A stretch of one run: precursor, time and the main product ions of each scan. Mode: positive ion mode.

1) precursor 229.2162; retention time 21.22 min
82.9733 5
96.9555 7
109.0501 5
123.0740 7
137.0338 5
187.1466 5
193.1193 29
201.0857 6
211.1306 100

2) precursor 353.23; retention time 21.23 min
215.1243 15
233.1284 27
251.0948 13
279.1583 27
289.0687 12
296.1793 17
297.1607 94
299.1690 7
334.1459 7
335.0403 100

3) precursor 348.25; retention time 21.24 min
192.1301 10
202.1390 8
220.1702 12
329.2083 34
330.1221 100

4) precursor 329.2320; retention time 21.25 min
94.9258 8
108.9640 11
110.9066 14
128.9530 100
183.0098 54
201.1594 44
202.2054 57
283.1214 13
293.0568 11
311.1648 69

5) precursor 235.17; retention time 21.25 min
107.0304 5
107.9425 6
163.2057 5
164.1119 97
165.1103 9
175.0748 6
179.0633 18
182.0682 63
199.1419 100
217.0714 26

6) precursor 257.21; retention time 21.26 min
151.0397 7
168.9946 4
183.0767 5
201.0098 4
203.1039 21
205.1364 12
221.1910 100
229.1810 5
239.1010 94

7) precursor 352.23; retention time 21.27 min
216.0397 13
233.1884 14
234.1155 24
252.1051 12
280.1141 18
296.1956 53
297.1714 40
298.1527 94
333.0488 53
334.0037 100

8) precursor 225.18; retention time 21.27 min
165.1389 9
166.1634 5
179.0815 17
189.1200 16
197.0477 6
207.0284 100
208.0218 9

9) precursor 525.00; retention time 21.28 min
397.0830 5
460.9303 4
488.9417 46
494.9012 4
506.1478 12
506.9953 100
510.0819 7

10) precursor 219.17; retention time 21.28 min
88.9313 24
144.9702 65
159.0433 14
161.0475 52
163.0764 50
175.1399 15
177.0725 33
191.0927 16
201.0670 100
203.0833 36

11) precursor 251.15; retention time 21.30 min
163.0336 23
177.0451 14
178.9289 12
191.0382 89
195.1474 9
200.1251 30
205.0672 88
215.1156 12
233.1184 100
251.1495 20

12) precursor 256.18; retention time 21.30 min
104.8973 21
149.0757 18
151.0049 55
152.0848 34
200.0608 31
205.1233 61
206.1596 88
227.1136 18
228.0890 100
238.0536 86

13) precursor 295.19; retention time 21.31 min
235.2026 5
239.0797 12
249.2094 10
267.0640 5
277.0856 100
277.9927 11

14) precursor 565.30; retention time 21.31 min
215.2024 27
251.0435 54
269.1383 24
279.1223 19
438.1320 19
485.0217 19
493.2716 21
529.1542 35
547.0740 100
547.7163 20

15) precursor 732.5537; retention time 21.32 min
309.0378 56
605.0338 19
619.1907 27
674.0447 18
686.3738 19
688.2046 32
696.8954 31
700.6295 16
714.2007 100
715.0484 79

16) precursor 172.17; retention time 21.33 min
88.9014 4
116.0298 41
130.0579 100
153.9751 6

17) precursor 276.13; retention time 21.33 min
216.2274 11
219.9671 16
230.0668 21
232.0838 10
234.2336 52
240.1533 42
248.2780 13
258.1333 100
259.1020 16
261.1618 24

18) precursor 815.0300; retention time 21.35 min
301.0681 45
481.2010 40
631.2936 49
653.1489 55
686.9207 60
732.0572 50
735.4963 38
774.2096 54
796.2012 41
796.9864 100

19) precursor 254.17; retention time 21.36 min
100.9759 53
101.9310 50
135.0198 22
148.0839 34
149.0960 24
149.9940 25
162.1272 27
203.0915 63
204.1490 100
236.1188 86

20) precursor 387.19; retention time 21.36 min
277.2031 26
313.1983 5
315.2353 6
331.2110 8
333.1401 7
341.0932 7
351.0410 74
368.9747 100

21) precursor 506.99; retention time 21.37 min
237.1218 7
361.1399 17
379.0833 7
425.0675 7
446.9766 7
452.9379 6
470.2932 6
470.9886 16
488.2454 34
489.1143 100

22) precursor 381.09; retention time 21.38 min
235.1027 15
253.0778 10
254.0138 5
268.9172 18
292.9880 6
309.0884 7
335.0648 6
345.1787 5
353.0459 6
362.9136 100

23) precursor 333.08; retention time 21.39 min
271.2238 10
273.1897 13
277.1057 8
287.1180 33
289.1115 15
297.1275 23
305.1082 17
314.3309 21
315.1483 100
316.2105 7

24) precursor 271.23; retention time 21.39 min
199.0797 6
217.0134 5
225.0424 7
227.1256 5
229.0925 5
235.2005 19
243.1364 12
253.1140 100
254.0435 22

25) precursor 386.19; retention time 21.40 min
278.2294 19
313.6775 5
332.0402 14
340.0865 7
341.1984 8
350.1169 61
354.2464 5
367.4438 10
368.0759 100
369.1303 5

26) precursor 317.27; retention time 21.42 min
149.1283 6
174.9928 6
253.0540 7
257.1870 9
261.0512 6
271.1559 34
273.1427 6
281.0942 24
299.1323 100
300.2257 7

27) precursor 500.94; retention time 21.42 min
246.1871 7
373.0019 100
437.0992 10
441.2247 5
455.3058 5
456.1706 8
457.3047 8
465.2058 7
482.1746 17
483.1276 31

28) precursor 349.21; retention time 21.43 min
277.1729 6
303.2032 6
313.1273 15
330.2110 11
331.1280 100
332.0302 5

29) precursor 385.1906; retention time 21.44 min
277.1186 27
313.0255 11
331.0117 12
338.9514 7
349.0157 79
357.1534 4
367.0228 100

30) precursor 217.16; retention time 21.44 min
133.0126 7
146.9980 15
159.0483 7
161.0110 19
173.1485 6
175.0797 100
189.0970 46
199.0147 22

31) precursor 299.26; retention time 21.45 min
239.2309 5
253.1688 17
263.1142 9
281.1307 100
281.9560 5

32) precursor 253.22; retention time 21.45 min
100.9692 18
133.0672 15
147.0895 28
149.1231 14
161.0350 23
163.1054 24
197.0557 49
203.1224 100
204.1962 48
235.1293 45

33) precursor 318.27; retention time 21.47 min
206.0287 6
243.9427 7
254.1824 5
258.0407 5
264.1607 6
272.2288 8
275.1441 5
282.2090 35
300.0792 100
301.1524 11

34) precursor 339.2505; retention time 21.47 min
261.1589 6
293.2435 11
303.0778 16
311.0394 4
321.1265 100
322.0586 10

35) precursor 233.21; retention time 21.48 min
88.8788 27
106.9671 100
171.0408 7
173.0519 10
187.0933 10
189.1890 7
191.0363 21
204.0202 7
205.0668 12
215.0534 42

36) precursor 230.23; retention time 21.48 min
130.0667 62
131.0732 100
156.1042 7
157.0691 17
212.1401 16

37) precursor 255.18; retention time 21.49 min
94.9730 17
148.9888 16
151.0533 100
165.1482 15
185.0770 16
199.0809 19
203.1984 24
204.1218 15
205.1434 86
237.0286 69

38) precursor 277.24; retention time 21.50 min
88.8946 14
132.9699 16
151.0024 100
215.1038 8
216.9607 4
220.9363 6
230.9957 9
235.0784 11
249.2073 4
259.1019 55

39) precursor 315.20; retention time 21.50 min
241.0610 13
251.2227 14
255.2654 5
257.1498 8
269.0944 60
273.1156 6
279.0850 10
287.0600 10
297.0728 100
298.2765 6

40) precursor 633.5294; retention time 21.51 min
317.1696 29
465.0814 19
505.2965 25
506.2339 25
561.2092 37
579.2257 22
591.1549 19
597.3154 43
601.3594 18
615.3061 100

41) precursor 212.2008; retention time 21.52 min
82.9329 13
130.0860 100
155.9795 7

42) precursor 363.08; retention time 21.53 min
167.0123 16
217.1400 24
218.0780 56
235.2102 29
236.0484 10
317.1464 13
321.1758 8
327.1138 10
344.2211 30
345.1010 100

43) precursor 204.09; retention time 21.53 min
125.9471 65
134.0828 7
138.0352 12
146.9710 11
161.0770 8
162.1171 9
167.9321 38
175.9975 8
186.0207 100
189.0758 19

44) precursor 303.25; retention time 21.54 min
243.2853 4
247.1958 5
253.1501 19
257.1584 9
259.2232 5
267.0255 15
271.0884 15
275.2178 11
285.1869 100
286.1707 11

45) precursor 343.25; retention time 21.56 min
215.1062 5
240.2717 10
265.1357 6
283.1979 8
297.0370 7
298.1530 7
305.0572 7
307.2403 8
325.2152 100
325.9745 18

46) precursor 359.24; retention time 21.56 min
189.0616 13
231.0441 13
232.0567 15
295.2060 11
299.0398 13
313.0830 12
317.1074 8
323.2104 18
341.1273 100
342.1182 21

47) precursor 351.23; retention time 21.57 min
215.1878 5
233.1975 6
251.1309 7
287.2082 6
293.0176 10
297.0508 35
305.1371 7
315.2411 11
333.0713 100
334.2262 5

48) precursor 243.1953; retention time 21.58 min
189.1147 14
207.1151 76
224.9491 100

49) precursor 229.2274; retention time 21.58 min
130.0329 100
156.0603 12
211.0650 24

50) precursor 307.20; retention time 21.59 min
233.2080 8
245.1248 6
247.0740 8
249.1083 7
251.1384 6
261.0433 18
265.1472 5
271.1711 10
289.0833 100
290.1344 19

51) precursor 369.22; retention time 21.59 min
279.2741 7
297.2264 6
309.1511 11
323.0660 17
324.2270 7
333.0699 26
341.1339 11
350.1063 8
351.0710 100
352.1718 13

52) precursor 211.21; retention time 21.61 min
94.9970 12
97.0261 9
109.0483 10
111.0066 12
137.0999 15
151.1476 8
155.0579 9
169.0415 16
183.1284 15
193.0333 100

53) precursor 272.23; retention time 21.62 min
212.0675 11
218.2620 13
226.1454 7
227.8771 7
230.1531 10
230.9018 7
236.2030 54
240.0049 18
254.0911 100
255.1510 16

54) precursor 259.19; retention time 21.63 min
128.8982 23
146.9250 59
187.0627 8
197.0094 9
213.0383 13
214.1814 8
216.9879 16
231.1352 18
241.0080 100
242.0761 11

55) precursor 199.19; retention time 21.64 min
83.0154 13
84.0548 12
97.0030 12
100.1390 14
108.0653 12
114.0594 15
121.9785 11
171.1533 30
181.0087 100
182.0770 11

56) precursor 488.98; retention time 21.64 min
235.0792 15
344.2210 25
358.1138 13
361.1653 46
362.0057 38
427.2772 15
443.1489 16
445.2561 15
470.1653 49
471.1040 100

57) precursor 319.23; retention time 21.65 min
255.2336 5
259.1231 9
273.1983 18
275.0330 8
276.9904 5
283.1574 20
287.1647 5
291.1711 7
301.1319 100
301.9848 7

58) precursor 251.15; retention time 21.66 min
163.0482 23
177.1800 10
179.0758 15
191.0441 79
200.0356 34
201.1682 13
205.0555 100
209.0145 9
223.0914 16
233.1333 96

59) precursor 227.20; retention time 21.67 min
83.0097 14
94.9273 73
107.0510 15
108.9176 73
120.9537 19
135.0471 51
149.0425 44
181.0248 13
199.0876 13
209.1157 100

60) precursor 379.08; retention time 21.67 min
125.0414 10
233.2343 15
234.1340 8
235.1746 79
251.0972 13
252.0032 100
319.0936 9
333.1846 17
360.2208 30
361.0567 95

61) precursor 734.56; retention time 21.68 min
531.1464 45
546.8148 49
569.4064 33
677.2330 63
690.2274 100
691.1713 73
698.2411 43
703.9677 95
716.0486 33
716.6278 95

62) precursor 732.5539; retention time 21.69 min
438.4817 54
496.4995 29
549.4944 29
569.5414 28
670.1182 40
678.0883 32
697.4156 31
710.3204 43
714.3027 100
715.1165 59

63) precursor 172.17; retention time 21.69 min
88.9069 4
115.9670 44
130.0495 100
154.0593 4

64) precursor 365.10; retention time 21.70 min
118.9392 20
201.0935 12
220.1447 20
305.1444 16
307.1472 9
318.9815 23
329.0681 18
337.0018 11
346.1968 41
347.0823 100

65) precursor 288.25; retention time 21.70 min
225.9868 10
228.0020 10
242.1702 16
243.2149 12
244.1384 8
246.1552 12
256.1608 9
260.1019 13
270.0602 100
270.9724 59

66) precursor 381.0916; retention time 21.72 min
190.0807 8
236.1029 11
279.0253 9
280.0620 15
310.1179 15
319.2110 7
336.4181 6
363.2455 13
363.9746 100
365.0219 16

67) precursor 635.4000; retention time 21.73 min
463.2286 17
506.9644 1
531.1864 1
547.4747 2
591.3915 3
592.4370 2
598.9788 3
617.1102 9
617.8885 2
635.3995 100

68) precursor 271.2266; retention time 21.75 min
169.0652 4
211.2013 5
225.1188 7
229.0868 7
235.1401 24
239.0943 8
243.0818 8
253.0043 100
253.9229 16

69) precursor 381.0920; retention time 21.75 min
179.0692 13
189.1264 10
235.0915 12
278.8593 28
306.9169 21
308.9543 36
317.0110 8
335.0449 8
345.1218 11
362.9585 100

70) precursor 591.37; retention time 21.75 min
289.3097 6
375.3833 7
419.2416 100
420.1985 12
463.3822 6
528.0343 6
548.3207 6
573.0214 23
573.5596 8
574.3204 10

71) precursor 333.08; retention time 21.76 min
271.1658 8
277.0929 14
287.1299 15
288.9361 7
295.1967 30
296.1825 7
297.0559 21
305.0589 18
314.3277 18
315.1503 100

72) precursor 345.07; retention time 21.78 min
217.0656 100
218.0900 10
309.2081 10
327.1223 12

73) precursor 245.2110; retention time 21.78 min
199.1527 4
227.1328 100

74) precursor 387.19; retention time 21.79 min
277.1650 32
313.1838 10
315.1326 10
331.1693 10
333.1057 10
341.2027 5
343.3363 5
350.9963 100
369.0015 91

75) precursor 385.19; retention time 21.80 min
277.1571 46
313.0439 19
331.1363 19
339.2448 4
341.2518 5
348.4186 7
349.0444 96
366.9948 100

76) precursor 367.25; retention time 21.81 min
276.9439 5
309.1356 6
321.0508 10
321.9830 6
331.0838 19
335.0705 5
339.1258 10
348.2148 7
349.0985 100
350.0578 30

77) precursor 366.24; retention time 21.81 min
166.1926 6
306.1035 6
307.1248 9
320.0838 28
322.1276 9
331.1176 7
338.2433 8
347.3375 18
348.2152 62
349.0604 100

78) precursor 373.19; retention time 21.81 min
327.0748 4
335.2140 100
336.1947 29
337.2953 13
355.1237 20

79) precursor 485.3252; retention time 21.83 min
421.2152 8
431.4221 9
439.3551 9
439.9597 5
441.2927 7
449.2206 28
467.1010 100
468.1709 18

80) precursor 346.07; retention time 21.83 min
217.0501 8
218.0881 100
219.0498 10
309.2459 29
310.3025 17
327.1017 40
328.1367 29

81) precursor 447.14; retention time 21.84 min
255.2009 7
301.2234 9
302.0620 7
387.2222 6
401.1230 8
402.4138 6
403.2325 8
411.1214 10
428.2672 25
429.0178 100

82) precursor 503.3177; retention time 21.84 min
317.0995 12
331.1611 40
332.3009 24
375.1523 34
415.2984 13
454.4525 11
458.2407 16
459.5329 14
485.1615 100
486.0630 31

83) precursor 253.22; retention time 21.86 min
147.0433 6
149.0344 7
183.0637 8
193.0392 8
196.9894 28
203.1096 23
207.0247 8
217.1166 17
235.1718 100
236.0967 7

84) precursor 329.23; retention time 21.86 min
129.1153 28
183.1016 15
201.0217 22
202.0974 32
267.0861 10
269.2365 91
283.2185 18
293.2316 11
311.0595 100
312.1988 16

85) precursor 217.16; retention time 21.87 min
147.0254 17
156.9638 7
159.1688 7
160.9944 15
171.1044 13
175.0561 100
188.1928 10
189.1179 94
199.0469 33
202.0791 7

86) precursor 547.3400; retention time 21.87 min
375.1668 47
376.1839 16
417.4384 15
419.0502 30
420.2357 13
465.2718 14
487.3076 18
510.9942 29
529.2000 100
530.0952 31

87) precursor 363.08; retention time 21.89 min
217.2216 17
218.0964 11
235.1131 33
236.0696 17
303.1671 10
305.1691 15
317.1916 13
319.1754 9
344.1479 31
345.0845 100

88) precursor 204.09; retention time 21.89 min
125.8915 72
138.0318 12
143.9296 5
162.0295 5
168.0078 51
176.0533 11
185.9305 100

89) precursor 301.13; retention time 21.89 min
173.0832 10
201.0808 29
202.0234 25
219.0879 17
255.1037 9
265.1734 10
273.1812 9
282.1927 12
283.0804 100
284.0653 10

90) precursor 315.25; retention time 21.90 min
241.0313 8
245.1563 4
251.2380 6
255.1930 5
269.2268 19
271.1194 5
279.1837 16
287.1520 8
297.0807 100
298.0897 11

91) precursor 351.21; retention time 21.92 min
277.2650 4
293.2758 4
295.1596 88
297.2364 11
305.0766 5
315.2054 5
333.1466 100

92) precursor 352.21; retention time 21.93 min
270.2904 4
278.0770 4
296.2759 52
298.2418 8
306.2618 9
307.1814 5
316.3484 6
320.3031 7
333.9904 100
335.2237 19

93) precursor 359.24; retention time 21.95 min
231.0318 16
295.1148 7
313.1617 13
315.0717 13
323.0101 11
327.2251 10
331.2219 12
340.3285 14
341.1388 100
342.0944 21

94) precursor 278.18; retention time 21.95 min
165.1027 4
204.1903 4
219.2064 12
221.0414 38
222.0754 100
232.1710 7
236.0429 8
260.1265 39
261.1842 5

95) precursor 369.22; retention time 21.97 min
241.2126 6
323.0674 14
324.1078 7
332.2029 7
332.9841 14
341.1604 10
350.3618 14
351.1169 100
352.1270 13
369.2232 11

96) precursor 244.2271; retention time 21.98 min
100.0112 16
130.1089 78
155.9741 95
198.1280 7
202.0592 6
208.0302 8
216.1287 15
226.1309 100
227.0776 10
229.2397 7

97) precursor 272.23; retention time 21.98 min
183.9633 9
212.2148 22
226.1238 13
227.0823 8
230.1597 26
236.2070 17
240.1774 15
243.9441 24
254.0284 100
255.0384 56

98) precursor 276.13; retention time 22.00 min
216.0805 8
217.1269 11
218.1882 9
230.1190 27
230.8041 8
232.1873 12
232.9960 10
248.0300 18
258.0709 100
259.1320 20

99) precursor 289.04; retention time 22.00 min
147.0716 16
161.0337 30
162.0720 100
228.9772 13
238.9432 14
242.9934 14
244.1479 10
253.0612 10
270.2359 20
271.0957 94

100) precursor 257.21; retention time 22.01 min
169.0594 5
182.9824 6
197.1010 7
201.0194 5
203.0976 7
215.0287 7
221.0557 18
229.1501 8
239.0815 100
240.1576 10

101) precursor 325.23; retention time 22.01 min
151.9462 5
213.1344 5
268.1227 29
269.1944 100
278.9940 15
281.2799 6
283.9008 5
289.1879 15
297.2179 6
307.0250 83

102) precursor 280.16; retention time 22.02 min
149.0132 34
149.9145 29
166.9157 100
167.9973 91
262.0600 14

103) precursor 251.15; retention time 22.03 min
163.1184 21
176.9477 43
178.9932 17
191.0425 92
194.9740 10
200.1162 31
201.1625 14
205.0602 100
209.0841 9
233.1467 93

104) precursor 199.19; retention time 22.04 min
97.0393 14
98.1373 14
108.0682 14
142.9247 19
153.0787 23
157.0700 70
163.1879 17
171.1827 53
181.0747 100
182.0846 17

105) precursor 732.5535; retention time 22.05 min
362.1386 12
512.2418 17
532.2841 17
570.9814 11
575.1536 13
586.3270 15
594.1377 15
695.9677 11
714.3019 100
715.5643 20

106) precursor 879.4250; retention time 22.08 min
305.0639 21
347.2158 41
568.9720 30
600.4315 30
601.2280 100
704.9167 21
752.2535 25
817.1414 26
860.7993 50
861.3904 68

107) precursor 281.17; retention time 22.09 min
148.8923 15
149.9316 24
150.8788 27
166.8885 27
167.9531 71
168.9843 100
179.1502 5
221.0073 6
245.3016 5
263.1508 26

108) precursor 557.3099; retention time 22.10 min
335.1447 14
429.1747 19
430.1704 12
485.3455 11
513.2562 12
521.0317 26
529.1323 21
538.4158 15
539.0495 100
547.7153 31

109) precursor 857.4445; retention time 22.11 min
358.3466 12
521.4493 5
579.2285 100
618.9576 7
730.1026 7
731.9921 5
735.2579 8
773.5972 6
776.9847 5
839.1783 19

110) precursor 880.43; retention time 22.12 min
433.2836 18
542.2274 55
562.3680 26
602.1168 52
798.1476 44
804.0300 26
834.9710 67
860.9720 100
861.8004 12
878.1169 31

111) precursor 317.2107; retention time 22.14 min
148.9949 23
161.0100 7
175.0541 26
189.0551 8
253.1636 9
271.1666 100
299.1515 11

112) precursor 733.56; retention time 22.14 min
405.3070 37
563.2714 29
592.8433 36
635.5904 33
653.2026 47
673.2336 24
688.2039 39
712.2402 27
714.7729 52
715.2828 100

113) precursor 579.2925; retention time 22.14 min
199.1703 4
301.1161 66
302.1685 100
447.3905 4
535.2051 9
562.1572 15
563.2521 6

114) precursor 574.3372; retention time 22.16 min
287.1699 32
386.1033 21
502.2210 21
537.1092 21
537.8761 34
539.0668 52
555.5001 34
556.2232 90
556.9868 100
564.5858 27

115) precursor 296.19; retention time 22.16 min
220.0107 5
236.1435 16
250.1715 11
254.2542 6
260.1259 7
261.1402 5
277.2144 18
278.1070 100
279.0875 24

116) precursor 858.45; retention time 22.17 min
467.3526 34
487.5050 13
580.0817 100
725.4198 10
796.3180 19
798.3891 17
805.3339 9
825.7532 16
836.4035 24
840.4110 25

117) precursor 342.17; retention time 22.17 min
228.0765 9
250.9499 7
283.2430 10
285.0148 7
296.2880 15
306.0098 10
314.3227 13
323.2580 24
324.1332 100
325.1367 11

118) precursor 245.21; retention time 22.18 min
163.1773 6
181.1679 14
199.0401 100
203.0341 6
227.0991 34
228.0364 4

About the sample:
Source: Ircinia campana
Mass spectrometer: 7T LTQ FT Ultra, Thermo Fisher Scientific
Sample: method: reverse phase LC, positive ESI, FT-ICR; setting: near-shore hard bottom reef; treatment: exhalent seawater; material: seawater dissolved organic matter extract
Data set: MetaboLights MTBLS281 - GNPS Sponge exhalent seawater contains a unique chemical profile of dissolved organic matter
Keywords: Coral reef sea water
